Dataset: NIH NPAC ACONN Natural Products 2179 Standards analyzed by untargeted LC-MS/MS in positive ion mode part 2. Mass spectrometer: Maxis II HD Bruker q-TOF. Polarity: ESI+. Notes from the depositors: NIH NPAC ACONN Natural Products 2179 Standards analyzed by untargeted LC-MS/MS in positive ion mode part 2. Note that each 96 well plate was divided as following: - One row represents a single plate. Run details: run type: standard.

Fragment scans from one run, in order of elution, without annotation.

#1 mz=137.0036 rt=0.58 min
msms = {
    77.9871: 12.4,
    86.0040: 17.2,
    86.9935: 85.1,
    91.9876: 6.3,
    95.0090: 100.0,
    95.9984: 73.4,
    96.9850: 5.4,
    97.0048: 19.5,
    98.0083: 8.5,
    98.9989: 19.0,
    102.9504: 11.9,
    104.0142: 63.5,
    113.0214: 6.6,
    116.0063: 28.1,
    118.9487: 7.4,
    118.9924: 6.0,
    125.0125: 10.1,
    134.9798: 5.8
}

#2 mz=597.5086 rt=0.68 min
msms = {
    154.9858: 14.2,
    170.9586: 16.1,
    321.9360: 15.1,
    339.9394: 24.8,
    442.9943: 9.2,
    451.4986: 8.8,
    498.4896: 8.5,
    507.5028: 22.5,
    519.4929: 35.8,
    519.7307: 8.6,
    528.4983: 100.0,
    528.9909: 17.9,
    537.4860: 10.1,
    540.0049: 10.3,
    545.4910: 17.2,
    545.9536: 15.6,
    546.4985: 9.2,
    565.9613: 9.1
}

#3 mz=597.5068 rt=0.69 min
msms = {
    138.9550: 17.4,
    152.9462: 22.9,
    154.9814: 14.7,
    170.9535: 12.9,
    172.9973: 33.3,
    341.9297: 10.8,
    451.4927: 12.0,
    498.5090: 11.3,
    507.5069: 10.6,
    511.5571: 10.5,
    519.4937: 42.9,
    528.5004: 100.0,
    529.0021: 24.8,
    542.5212: 13.2,
    545.4952: 14.4,
    545.9623: 9.4,
    563.9931: 10.4,
    565.9630: 13.5
}

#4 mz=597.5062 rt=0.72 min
msms = {
    136.9764: 17.5,
    154.9810: 13.2,
    170.9561: 17.8,
    172.9613: 8.2,
    451.4925: 19.5,
    472.4896: 11.9,
    473.0058: 13.1,
    498.4979: 8.6,
    507.5030: 16.5,
    519.4897: 44.9,
    519.9967: 8.9,
    528.4974: 100.0,
    529.0056: 21.2,
    537.4653: 12.6,
    537.5023: 15.3,
    545.9616: 18.4,
    546.4917: 8.4,
    565.9652: 18.4
}

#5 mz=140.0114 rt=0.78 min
msms = {
    78.9960: 44.8,
    79.0222: 6.8,
    80.9936: 10.8,
    88.9811: 7.7,
    89.9873: 11.8,
    95.9541: 9.8,
    97.0080: 100.0,
    99.0023: 48.5,
    101.9957: 8.7,
    102.0133: 7.2,
    102.9967: 9.2,
    106.9909: 10.5,
    108.9871: 10.7,
    110.0130: 8.6,
    119.0139: 16.7,
    123.9769: 8.8,
    124.9631: 12.2,
    124.9863: 12.7
}

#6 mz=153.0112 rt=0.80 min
msms = {
    78.9986: 39.4,
    79.0221: 15.5,
    90.9485: 11.7,
    97.0074: 100.0,
    101.0159: 10.7,
    104.9950: 33.8,
    106.9762: 19.0,
    110.0178: 24.1,
    118.0168: 22.9,
    120.9895: 10.4,
    123.0102: 19.0,
    124.9809: 12.9,
    125.9563: 15.3,
    127.0041: 13.0,
    132.0131: 12.2,
    139.0009: 18.3,
    140.9807: 40.2,
    141.0175: 23.0
}

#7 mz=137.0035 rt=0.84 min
msms = {
    74.0132: 5.2,
    76.9970: 11.5,
    77.9880: 9.3,
    79.0242: 10.1,
    86.0029: 28.1,
    86.9506: 6.7,
    86.9926: 84.1,
    87.9287: 9.5,
    88.9676: 6.4,
    94.9579: 6.6,
    95.0090: 100.0,
    95.9988: 20.8,
    96.0787: 4.0,
    99.0035: 6.4,
    104.0135: 28.7,
    116.0063: 39.1,
    118.9443: 3.8,
    125.0117: 19.6
}

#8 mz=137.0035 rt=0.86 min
msms = {
    72.9352: 3.9,
    76.9991: 10.4,
    77.9874: 31.1,
    78.9736: 5.0,
    79.0009: 5.7,
    80.9945: 4.8,
    86.0028: 40.7,
    86.9931: 64.1,
    87.9977: 4.6,
    88.9212: 3.9,
    95.0089: 100.0,
    95.9992: 86.8,
    96.0198: 5.1,
    97.0076: 4.1,
    99.0054: 4.5,
    100.9773: 9.9,
    104.0132: 25.0,
    105.0064: 5.3
}

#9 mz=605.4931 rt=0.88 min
msms = {
    137.9236: 13.0,
    152.9464: 52.6,
    155.9349: 20.8,
    170.9570: 91.2,
    171.9585: 7.6,
    172.9506: 6.5,
    173.9447: 8.2,
    188.9690: 16.5,
    247.9363: 7.1,
    451.9517: 7.4,
    536.4905: 10.1,
    545.4894: 100.0,
    545.9921: 23.1,
    546.4827: 7.1,
    565.9617: 6.3,
    566.4874: 10.5,
    575.4852: 18.3,
    575.9941: 6.0
}

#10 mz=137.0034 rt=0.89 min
msms = {
    77.9876: 27.5,
    78.9951: 8.2,
    86.0031: 28.2,
    86.9917: 77.8,
    87.9336: 7.6,
    87.9986: 8.5,
    89.9752: 5.4,
    94.9876: 8.1,
    95.0089: 100.0,
    95.9991: 70.9,
    97.0018: 16.7,
    104.0137: 32.3,
    104.9988: 10.1,
    109.0039: 7.8,
    112.0692: 6.2,
    113.0175: 5.5,
    116.0054: 9.6,
    125.0097: 5.4
}

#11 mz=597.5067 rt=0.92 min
msms = {
    95.0108: 21.1,
    152.9476: 12.2,
    172.9962: 9.5,
    321.9254: 14.0,
    442.4859: 9.3,
    451.4904: 15.2,
    507.4778: 8.6,
    519.4958: 39.3,
    519.6747: 7.4,
    519.9926: 10.9,
    520.1454: 6.6,
    528.4940: 100.0,
    528.9995: 27.8,
    529.9996: 8.2,
    545.4855: 8.2,
    545.9483: 9.4,
    545.9910: 15.7,
    565.9718: 13.4
}

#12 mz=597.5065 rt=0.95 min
msms = {
    136.9733: 5.3,
    154.9846: 5.1,
    170.9633: 6.4,
    172.9931: 10.0,
    404.4959: 9.3,
    431.9627: 5.5,
    447.7508: 4.9,
    451.4899: 12.0,
    498.4949: 15.1,
    507.4973: 19.9,
    519.4912: 23.8,
    520.4880: 9.5,
    528.4943: 100.0,
    528.9946: 20.9,
    529.4915: 6.2,
    537.5045: 10.1,
    537.9997: 9.0,
    545.4876: 8.7
}

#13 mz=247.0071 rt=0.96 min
msms = {
    90.9035: 8.7,
    99.0029: 8.0,
    108.9123: 6.3,
    109.9749: 4.7,
    125.0026: 21.1,
    125.9708: 4.8,
    140.9960: 19.3,
    143.0131: 40.8,
    143.9824: 30.0,
    153.8937: 26.2,
    159.0071: 100.0,
    168.9187: 25.1,
    168.9896: 30.6,
    171.9057: 23.2,
    186.9286: 45.7,
    187.0014: 52.6,
    189.9125: 15.1,
    204.9366: 7.4
}

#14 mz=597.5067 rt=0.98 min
msms = {
    170.9545: 20.7,
    212.9191: 6.4,
    256.9716: 9.1,
    319.9260: 6.4,
    321.9290: 8.9,
    409.3773: 6.9,
    451.5011: 11.4,
    472.4931: 7.6,
    507.5065: 13.4,
    508.0003: 6.7,
    519.4907: 18.8,
    519.9891: 9.4,
    528.4933: 100.0,
    529.0016: 33.1,
    537.5085: 10.1,
    545.4838: 6.3,
    545.9568: 12.6,
    565.9521: 15.4
}

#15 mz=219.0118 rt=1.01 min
msms = {
    79.0224: 3.5,
    90.9483: 5.4,
    96.9697: 4.0,
    99.0026: 9.8,
    107.9599: 3.1,
    122.9859: 8.5,
    125.9712: 5.6,
    133.9641: 4.1,
    140.9947: 14.1,
    143.9323: 9.4,
    143.9828: 31.5,
    152.9687: 14.8,
    158.9544: 9.4,
    159.0076: 100.0,
    161.9943: 3.8,
    168.9635: 5.3,
    200.9998: 6.5,
    219.0085: 12.3
}

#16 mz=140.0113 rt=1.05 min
msms = {
    78.9974: 42.1,
    81.0160: 15.2,
    88.9945: 17.0,
    92.9583: 8.0,
    93.9589: 15.1,
    93.9757: 13.2,
    96.9690: 10.9,
    97.0088: 100.0,
    99.0018: 50.9,
    106.9579: 25.3,
    108.9362: 8.1,
    111.9934: 12.1,
    117.0121: 9.6,
    118.9831: 13.5,
    122.9693: 11.7,
    124.9504: 11.4,
    125.0030: 9.4,
    135.1355: 11.3
}

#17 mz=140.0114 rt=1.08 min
msms = {
    78.9957: 27.6,
    80.8689: 4.0,
    88.9887: 22.2,
    97.0076: 100.0,
    99.0005: 26.7,
    101.9937: 10.3,
    103.9797: 12.0,
    104.9585: 14.1,
    107.9633: 7.1,
    108.9996: 7.6,
    115.0124: 9.6,
    116.9994: 8.5,
    118.9919: 22.4,
    120.9859: 10.6,
    122.9824: 5.6,
    124.9623: 13.3,
    129.9680: 7.6
}

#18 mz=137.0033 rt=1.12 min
msms = {
    73.0269: 5.1,
    74.0111: 6.1,
    77.0040: 6.7,
    77.9866: 15.7,
    78.9976: 5.7,
    86.0028: 15.6,
    86.9937: 53.6,
    87.9210: 9.3,
    87.9945: 10.0,
    88.9380: 3.5,
    95.0091: 100.0,
    95.9988: 75.4,
    99.9987: 4.3,
    104.0143: 35.4,
    104.9941: 4.2,
    115.9953: 4.8,
    116.9940: 4.0,
    118.9352: 4.7
}

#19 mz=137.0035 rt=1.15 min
msms = {
    71.0067: 6.8,
    76.9560: 9.6,
    77.9880: 17.5,
    85.9596: 5.8,
    86.0023: 31.3,
    86.9729: 5.9,
    86.9936: 82.0,
    94.9782: 7.8,
    95.0094: 100.0,
    95.9972: 57.1,
    97.0067: 23.9,
    99.0054: 11.5,
    104.0135: 58.4,
    104.9988: 6.8,
    107.0004: 6.7,
    107.9905: 7.3,
    113.0195: 6.9,
    118.9501: 5.7
}

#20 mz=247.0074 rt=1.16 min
msms = {
    90.9030: 12.7,
    99.0040: 6.2,
    109.9764: 6.7,
    125.0006: 25.5,
    127.9834: 5.2,
    140.9978: 13.8,
    143.0125: 49.8,
    143.9842: 56.4,
    144.9330: 6.6,
    153.8953: 16.5,
    159.0074: 100.0,
    168.9161: 9.2,
    168.9911: 71.8,
    171.9034: 40.5,
    186.9288: 48.3,
    187.0021: 63.9,
    189.9150: 7.3,
    204.9407: 7.6
}

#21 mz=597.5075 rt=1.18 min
msms = {
    136.9729: 6.7,
    152.9451: 5.8,
    170.9609: 16.3,
    172.9931: 6.0,
    175.9891: 7.5,
    432.1610: 4.6,
    451.4926: 10.2,
    454.9433: 6.8,
    498.5013: 13.9,
    519.4892: 30.5,
    519.7355: 7.3,
    528.4954: 100.0,
    529.0050: 12.3,
    529.5008: 15.3,
    537.4973: 10.7,
    545.4903: 5.1,
    545.9557: 8.0,
    565.9705: 6.1
}

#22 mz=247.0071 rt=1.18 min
msms = {
    90.9042: 11.6,
    109.9767: 4.1,
    124.0886: 5.8,
    124.9997: 22.8,
    125.9701: 4.3,
    140.9957: 21.1,
    143.0118: 22.7,
    143.9822: 23.8,
    153.8931: 21.9,
    159.0069: 100.0,
    166.9961: 4.5,
    168.9181: 43.2,
    168.9907: 25.4,
    171.9051: 37.3,
    185.0063: 6.5,
    186.9284: 50.4,
    187.0006: 59.4,
    189.9129: 19.3
}

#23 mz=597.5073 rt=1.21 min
msms = {
    96.9796: 6.7,
    152.9478: 11.3,
    154.9837: 7.1,
    170.9586: 9.4,
    185.9556: 5.9,
    317.9375: 6.3,
    370.9813: 9.0,
    395.4814: 7.3,
    451.4927: 8.0,
    507.4981: 19.9,
    519.4916: 24.9,
    519.9869: 7.8,
    528.4985: 100.0,
    529.0015: 28.9,
    529.5031: 9.7,
    537.5121: 21.1,
    545.4877: 6.7,
    545.8172: 5.8
}

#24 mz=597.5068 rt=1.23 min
msms = {
    152.9478: 16.3,
    154.9857: 19.4,
    170.9578: 30.3,
    172.9985: 20.6,
    245.9388: 9.5,
    321.9357: 10.1,
    442.4902: 13.8,
    498.4924: 21.2,
    507.5034: 19.6,
    519.4925: 29.7,
    519.7510: 10.7,
    519.9866: 20.0,
    528.4940: 100.0,
    529.0021: 33.4,
    529.4994: 16.6,
    537.4962: 10.7,
    545.4872: 22.2,
    565.9720: 13.4
}

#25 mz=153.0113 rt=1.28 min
msms = {
    78.9958: 11.3,
    79.0232: 3.8,
    88.9827: 4.1,
    90.9794: 9.3,
    97.0077: 100.0,
    101.0144: 11.2,
    104.9959: 12.8,
    108.9900: 6.6,
    109.0125: 10.5,
    110.0190: 21.6,
    118.0158: 8.2,
    122.9702: 7.2,
    123.0080: 6.0,
    139.0043: 5.5,
    140.9801: 27.0,
    141.0169: 27.1,
    141.9884: 9.1,
    150.9572: 7.8
}

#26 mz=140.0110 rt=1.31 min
msms = {
    78.9983: 26.7,
    97.0068: 100.0,
    99.0052: 60.5,
    102.0001: 12.4,
    106.0099: 24.1,
    108.9928: 12.7,
    110.0094: 15.2,
    110.9881: 13.3,
    117.0018: 9.7,
    122.9870: 39.0,
    124.9643: 14.6,
    129.9631: 12.0
}

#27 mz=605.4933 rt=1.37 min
msms = {
    137.9230: 8.7,
    152.9477: 29.8,
    155.9346: 11.2,
    168.9623: 10.3,
    170.9582: 100.0,
    172.9513: 5.5,
    173.9465: 5.9,
    188.9693: 12.1,
    247.9305: 11.2,
    527.4768: 5.6,
    536.4771: 5.8,
    545.4896: 72.6,
    545.9888: 17.5,
    546.4944: 6.3,
    563.9683: 5.9,
    565.9662: 11.0,
    566.4798: 6.2,
    575.4907: 12.7
}

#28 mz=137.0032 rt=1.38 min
msms = {
    76.9973: 6.4,
    77.9896: 19.9,
    86.0064: 25.1,
    86.9671: 8.3,
    86.9837: 25.9,
    87.9018: 4.6,
    87.9673: 9.2,
    87.9956: 7.3,
    94.9722: 5.9,
    95.0090: 100.0,
    95.9981: 58.2,
    96.8903: 4.5,
    97.0044: 6.7,
    99.0042: 13.3,
    104.0126: 42.4,
    111.0055: 7.3,
    116.0082: 10.5
}

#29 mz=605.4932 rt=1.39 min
msms = {
    137.9221: 10.2,
    150.9491: 6.0,
    152.9465: 57.4,
    155.9349: 18.9,
    168.9624: 7.2,
    170.9578: 100.0,
    171.9579: 6.8,
    173.9439: 17.9,
    188.9671: 14.9,
    247.9301: 8.5,
    319.9335: 9.0,
    321.9286: 9.3,
    536.4827: 6.7,
    545.4880: 90.0,
    545.9916: 9.7,
    565.9628: 10.9,
    566.4810: 12.7,
    575.4908: 14.8
}

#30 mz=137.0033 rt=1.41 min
msms = {
    76.9990: 4.9,
    77.9883: 26.8,
    78.9990: 7.8,
    86.0027: 4.1,
    86.9943: 60.6,
    87.9295: 4.0,
    87.9848: 6.7,
    95.0085: 100.0,
    95.9973: 55.2,
    99.0049: 6.1,
    104.0155: 19.6,
    106.9982: 6.0,
    116.0057: 14.9,
    116.9935: 7.2,
    120.9636: 3.6,
    125.0099: 8.8
}

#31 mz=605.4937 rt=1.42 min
msms = {
    137.9222: 6.8,
    152.9470: 53.5,
    155.9341: 24.9,
    168.9627: 7.4,
    170.9572: 100.0,
    172.9571: 5.9,
    173.9454: 6.5,
    188.9680: 16.7,
    247.9379: 9.0,
    321.9294: 7.3,
    527.4799: 7.3,
    536.4776: 8.3,
    537.4822: 6.1,
    545.4885: 83.2,
    545.9933: 12.1,
    546.4775: 7.2,
    566.4866: 18.1,
    575.4946: 19.9
}

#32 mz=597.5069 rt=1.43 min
msms = {
    125.0142: 6.7,
    136.9718: 9.7,
    170.9583: 15.2,
    172.9964: 8.2,
    250.9070: 8.1,
    443.4944: 9.9,
    451.4897: 8.7,
    454.1981: 6.6,
    498.5033: 12.9,
    507.5032: 11.9,
    519.4954: 40.6,
    520.0055: 11.0,
    528.4984: 100.0,
    528.9998: 9.6,
    529.5009: 9.1,
    537.4949: 17.3,
    545.4874: 13.3,
    565.9554: 17.8
}

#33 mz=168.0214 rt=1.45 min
msms = {
    69.9963: 11.3,
    78.0139: 19.7,
    88.0122: 11.5,
    91.9832: 19.9,
    92.9918: 9.6,
    100.0004: 100.0,
    101.0051: 46.0,
    101.9964: 69.9,
    102.9694: 11.7,
    102.9987: 10.1,
    108.0170: 76.8,
    109.0073: 37.0,
    110.0099: 25.6,
    111.0009: 36.4,
    112.0051: 14.4,
    120.9776: 11.6,
    138.0167: 19.8,
    138.9894: 18.1
}

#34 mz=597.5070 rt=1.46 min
msms = {
    136.9695: 9.5,
    154.9869: 10.4,
    170.9602: 19.4,
    172.9953: 8.3,
    175.9817: 7.9,
    299.9236: 6.8,
    433.9494: 8.3,
    451.4869: 11.5,
    454.9124: 8.1,
    480.9836: 7.5,
    498.4934: 15.5,
    519.3988: 6.9,
    519.4940: 22.0,
    528.4984: 100.0,
    528.9981: 35.6,
    529.5032: 11.7,
    537.5067: 11.9,
    545.9608: 15.8
}

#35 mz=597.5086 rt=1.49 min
msms = {
    152.9457: 3.4,
    154.9841: 7.3,
    172.9983: 14.0,
    266.9320: 3.8,
    320.9230: 4.0,
    395.4836: 5.0,
    431.9479: 4.0,
    507.4977: 7.7,
    519.4932: 8.0,
    519.6835: 3.2,
    519.9932: 6.3,
    520.5103: 5.3,
    528.4962: 100.0,
    528.9943: 8.4,
    530.0126: 4.0,
    537.5023: 9.5,
    545.4860: 3.6,
    545.9533: 11.6
}

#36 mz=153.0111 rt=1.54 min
msms = {
    78.9957: 63.8,
    79.0220: 16.1,
    97.0067: 100.0,
    101.0131: 16.8,
    104.9962: 17.9,
    107.9797: 6.0,
    108.9888: 12.6,
    109.0111: 25.3,
    110.0196: 19.8,
    118.0172: 18.9,
    123.0088: 10.4,
    124.9853: 8.4,
    132.0158: 22.3,
    139.0013: 16.9,
    140.9787: 36.2,
    141.0168: 36.2,
    141.9857: 12.5,
    150.9669: 7.5
}

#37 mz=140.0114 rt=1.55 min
msms = {
    78.9965: 43.4,
    79.0171: 12.1,
    80.9847: 22.1,
    89.0118: 8.5,
    97.0064: 100.0,
    98.9870: 14.3,
    99.0030: 31.6,
    101.0070: 8.0,
    102.9511: 7.5,
    104.9799: 5.4,
    106.0099: 10.7,
    107.9638: 18.5,
    108.9716: 16.1,
    109.9743: 6.2,
    117.0000: 5.3,
    119.0152: 10.4,
    124.9557: 14.0,
    125.9724: 4.4
}

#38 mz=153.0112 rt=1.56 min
msms = {
    78.9971: 54.6,
    90.9785: 8.0,
    96.9607: 5.5,
    97.0070: 100.0,
    101.0135: 36.2,
    104.9585: 15.8,
    104.9945: 12.1,
    108.9894: 29.0,
    109.0131: 9.5,
    110.0195: 19.6,
    118.0181: 12.1,
    122.9689: 6.7,
    126.9999: 5.8,
    139.0019: 9.1,
    140.9804: 21.0,
    141.0179: 40.6,
    141.9883: 25.6,
    150.9643: 8.2
}

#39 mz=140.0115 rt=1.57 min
msms = {
    70.9418: 16.4,
    88.9929: 21.9,
    95.0099: 12.3,
    97.0077: 100.0,
    99.0020: 63.9,
    101.9890: 25.2,
    106.9867: 9.7,
    107.9457: 11.0,
    109.9787: 13.8,
    110.0066: 13.1,
    115.0193: 20.0,
    117.0142: 44.4,
    117.9675: 16.9,
    118.9960: 12.1,
    123.9729: 16.1,
    124.9644: 33.9,
    125.0009: 24.9,
    137.9520: 13.4
}

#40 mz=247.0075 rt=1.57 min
msms = {
    90.9052: 8.3,
    90.9504: 5.2,
    125.0009: 18.3,
    125.9732: 13.2,
    140.9967: 25.2,
    143.0137: 51.5,
    143.9833: 36.3,
    153.8935: 11.1,
    157.0109: 5.2,
    159.0070: 100.0,
    168.9180: 29.1,
    168.9923: 35.9,
    171.9053: 26.2,
    185.0038: 4.7,
    186.9292: 72.6,
    187.0030: 97.3,
    189.9149: 12.0,
    191.9112: 7.1
}

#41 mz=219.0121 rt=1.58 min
msms = {
    79.0219: 5.9,
    97.0057: 7.8,
    110.9842: 6.1,
    114.9720: 9.4,
    117.0219: 12.6,
    125.9690: 9.5,
    140.9964: 36.5,
    142.9775: 8.3,
    143.9332: 5.7,
    143.9814: 57.9,
    145.9773: 13.6,
    152.9699: 10.0,
    155.9725: 7.5,
    159.0068: 100.0,
    168.9495: 9.1,
    172.9317: 7.0,
    196.9556: 4.7,
    201.0014: 5.6
}

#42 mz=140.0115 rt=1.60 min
msms = {
    78.9967: 17.6,
    80.9909: 10.7,
    86.9804: 7.3,
    97.0064: 100.0,
    99.0018: 82.9,
    101.9915: 17.0,
    104.9584: 21.2,
    106.9547: 26.9,
    107.9658: 13.3,
    120.9881: 14.4,
    122.9827: 13.7,
    124.9677: 89.8
}

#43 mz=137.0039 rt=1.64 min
msms = {
    70.9793: 6.5,
    77.9876: 20.8,
    79.9829: 6.5,
    85.9883: 6.4,
    86.0024: 12.0,
    86.9936: 52.7,
    95.0090: 100.0,
    95.9986: 78.9,
    97.0026: 6.1,
    99.0039: 5.5,
    102.9532: 9.2,
    104.0158: 59.8,
    106.9991: 11.2,
    109.9856: 6.7,
    116.0049: 16.2,
    120.9675: 5.0,
    124.9922: 5.9,
    125.0112: 6.3
}

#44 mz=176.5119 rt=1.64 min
msms = {
    76.9986: 4.5,
    86.0032: 27.9,
    86.9939: 14.0,
    91.0542: 4.9,
    95.0088: 100.0,
    96.0030: 16.4,
    104.0141: 52.4,
    105.0126: 3.0,
    107.0002: 5.6,
    116.0060: 33.1,
    117.0053: 5.1,
    125.0105: 14.3,
    137.0019: 3.1,
    146.0088: 12.7
}

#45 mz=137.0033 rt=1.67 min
msms = {
    77.9890: 37.5,
    78.9861: 5.7,
    86.0019: 14.8,
    86.9704: 6.6,
    86.9929: 62.6,
    87.9895: 9.4,
    88.9905: 9.2,
    89.9779: 5.4,
    95.0084: 100.0,
    95.9996: 82.9,
    97.0070: 11.9,
    100.9508: 8.0,
    100.9896: 5.4,
    101.9961: 7.6,
    104.0145: 38.5,
    106.9978: 6.2,
    108.0104: 6.2,
    116.0045: 23.4
}

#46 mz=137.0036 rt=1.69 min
msms = {
    73.9907: 6.9,
    76.9841: 4.1,
    77.9873: 38.5,
    86.0033: 38.4,
    86.9933: 77.4,
    87.9963: 27.4,
    90.9696: 5.1,
    94.9517: 7.5,
    95.0081: 82.1,
    95.9980: 100.0,
    97.0086: 16.4,
    103.9867: 5.6,
    104.0151: 54.5,
    105.9294: 4.6,
    109.9950: 4.6,
    116.0071: 18.9,
    125.0125: 9.4,
    134.9771: 4.8
}

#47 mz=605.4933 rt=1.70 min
msms = {
    137.9254: 13.3,
    150.9510: 10.9,
    152.9478: 47.3,
    155.9346: 24.6,
    170.9581: 98.4,
    172.9539: 10.1,
    173.9485: 9.3,
    188.9688: 7.5,
    247.9314: 6.5,
    433.9464: 4.6,
    489.4838: 4.8,
    545.4906: 100.0,
    545.9929: 23.7,
    546.4872: 4.9,
    565.9617: 12.8,
    566.4922: 11.5,
    575.4926: 12.7,
    575.9915: 8.2
}

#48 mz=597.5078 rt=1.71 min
msms = {
    152.9466: 12.7,
    154.9861: 21.8,
    170.9618: 13.8,
    247.9275: 9.9,
    395.4847: 10.9,
    442.4808: 9.8,
    451.4914: 16.1,
    472.4872: 12.9,
    498.4716: 8.7,
    519.4916: 42.4,
    520.0004: 12.8,
    528.4969: 100.0,
    528.9991: 33.6,
    529.4980: 11.2,
    537.5002: 11.0,
    545.4871: 9.8,
    545.9728: 11.4,
    565.9501: 13.5
}

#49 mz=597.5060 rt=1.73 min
msms = {
    136.9745: 8.3,
    152.9487: 6.7,
    154.9866: 7.2,
    170.9583: 6.3,
    172.9966: 5.6,
    247.9315: 6.3,
    256.9671: 8.4,
    442.4757: 5.3,
    498.4785: 6.0,
    507.5042: 11.3,
    519.4927: 19.5,
    528.4977: 100.0,
    528.9949: 24.7,
    529.5115: 5.0,
    537.4979: 11.8,
    545.4941: 5.6,
    545.9802: 8.5,
    565.9727: 11.1
}

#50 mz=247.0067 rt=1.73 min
msms = {
    79.0204: 4.9,
    90.9028: 11.3,
    108.9164: 5.8,
    125.0016: 26.8,
    125.9735: 9.9,
    140.9972: 14.2,
    143.0115: 46.1,
    143.9845: 30.7,
    153.8934: 19.8,
    159.0076: 100.0,
    160.0095: 5.4,
    168.9176: 27.8,
    168.9919: 22.5,
    171.9048: 23.6,
    171.9781: 6.9,
    186.9281: 45.5,
    187.0033: 65.6,
    189.9144: 10.9
}

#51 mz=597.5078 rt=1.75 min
msms = {
    136.9759: 6.9,
    152.9481: 5.3,
    154.9841: 18.8,
    170.9578: 4.9,
    250.9213: 4.7,
    451.4993: 8.9,
    498.5000: 5.6,
    507.4952: 7.3,
    519.5001: 27.1,
    519.9960: 5.0,
    520.4967: 5.6,
    528.4990: 100.0,
    529.0035: 20.0,
    529.4999: 5.0,
    537.5033: 9.8,
    545.9645: 7.2,
    565.9624: 5.2,
    566.9561: 5.3
}

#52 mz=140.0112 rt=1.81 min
msms = {
    78.9968: 72.2,
    80.0239: 14.2,
    88.9928: 38.9,
    90.9824: 19.5,
    97.0081: 100.0,
    99.0015: 58.2,
    99.9921: 12.7,
    101.9917: 11.8,
    104.9569: 12.0,
    106.9540: 19.2,
    107.9631: 27.7,
    117.0143: 11.6,
    119.0134: 26.0,
    124.9649: 49.2,
    125.0012: 12.1,
    127.9521: 13.6,
    132.0030: 12.1,
    132.9936: 12.6
}

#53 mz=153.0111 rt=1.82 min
msms = {
    78.9974: 58.9,
    79.0210: 21.1,
    88.9840: 10.1,
    90.9795: 6.9,
    97.0070: 100.0,
    101.0121: 24.4,
    104.9950: 12.9,
    108.9888: 17.9,
    109.0075: 9.3,
    110.0193: 39.7,
    118.0154: 16.2,
    123.0068: 12.8,
    132.0136: 13.7,
    140.9801: 43.3,
    141.0165: 26.2,
    141.9865: 20.1,
    142.9883: 6.6,
    150.9653: 7.9
}

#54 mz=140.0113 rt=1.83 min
msms = {
    77.9897: 7.5,
    78.9937: 13.3,
    79.0225: 18.3,
    80.9883: 20.5,
    88.9896: 8.9,
    97.0078: 100.0,
    99.0051: 35.1,
    101.9947: 8.0,
    104.9592: 7.1,
    105.0053: 10.5,
    108.9978: 19.4,
    109.9753: 6.0,
    110.0078: 6.8,
    115.0259: 15.6,
    117.0122: 8.3,
    124.9670: 26.6,
    125.0017: 5.5,
    127.9752: 6.6
}

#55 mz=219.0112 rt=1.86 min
msms = {
    90.9499: 4.8,
    99.0062: 4.7,
    110.9850: 4.3,
    118.9764: 3.5,
    120.9872: 4.5,
    124.9677: 4.3,
    125.9740: 5.4,
    134.9587: 17.2,
    140.9989: 10.8,
    141.9840: 6.4,
    143.9308: 5.8,
    143.9839: 25.0,
    152.9606: 7.0,
    153.9192: 3.7,
    157.0122: 6.5,
    158.9562: 10.6,
    159.0070: 100.0,
    219.0106: 16.2
}

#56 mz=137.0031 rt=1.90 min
msms = {
    69.9881: 3.5,
    77.0003: 5.3,
    77.9865: 10.4,
    78.9790: 6.6,
    86.0030: 25.6,
    86.9942: 53.0,
    87.9844: 4.5,
    93.8870: 3.4,
    94.0382: 7.9,
    95.0090: 100.0,
    95.9984: 85.5,
    97.0037: 19.3,
    101.0047: 3.8,
    104.0141: 46.8,
    105.9423: 3.6,
    108.0102: 5.3,
    116.0054: 24.1,
    125.0108: 7.3
}

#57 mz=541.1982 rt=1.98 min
msms = {
    71.0486: 9.3,
    79.0206: 100.0,
    83.0481: 25.8,
    85.0283: 21.8,
    111.0430: 10.1,
    123.0453: 5.3,
    129.0544: 54.8,
    130.0578: 4.6,
    147.0648: 8.7,
    155.0704: 28.6,
    164.0451: 3.1,
    167.0711: 5.1,
    179.0732: 5.4,
    193.0858: 3.4,
    207.0719: 3.9,
    221.0835: 6.5,
    281.1064: 4.5
}

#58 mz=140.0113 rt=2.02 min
msms = {
    74.9731: 11.0,
    78.9964: 34.5,
    79.0197: 18.1,
    80.9936: 8.4,
    90.9837: 21.9,
    97.0074: 100.0,
    99.0005: 37.2,
    101.9921: 7.4,
    108.9730: 7.5,
    110.0109: 43.2,
    115.0169: 8.5,
    122.9727: 11.3,
    123.9667: 5.9,
    124.9641: 24.6,
    125.0044: 9.4,
    125.9529: 10.4,
    137.9418: 6.9
}

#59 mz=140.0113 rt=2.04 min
msms = {
    80.9944: 9.1,
    92.9697: 6.9,
    97.0067: 69.9,
    97.1057: 7.0,
    98.0026: 11.5,
    99.0032: 100.0,
    101.9928: 19.0,
    103.9796: 10.3,
    108.9675: 7.1,
    116.9964: 7.0,
    118.0019: 13.5,
    118.9910: 10.7,
    119.0146: 13.6,
    120.9840: 8.4,
    122.9591: 7.0,
    124.9633: 22.2,
    125.0014: 7.2,
    131.9949: 15.8
}

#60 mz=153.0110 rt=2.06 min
msms = {
    78.9971: 52.4,
    90.9789: 8.2,
    97.0070: 100.0,
    100.0060: 6.2,
    101.0150: 23.2,
    104.9941: 15.5,
    105.9654: 6.0,
    106.9725: 6.5,
    108.9893: 7.2,
    109.0117: 14.5,
    110.0189: 28.8,
    118.0165: 25.9,
    123.0101: 24.9,
    132.0143: 10.7,
    139.0003: 15.1,
    140.9811: 37.7,
    141.0169: 47.1,
    141.9861: 11.1
}
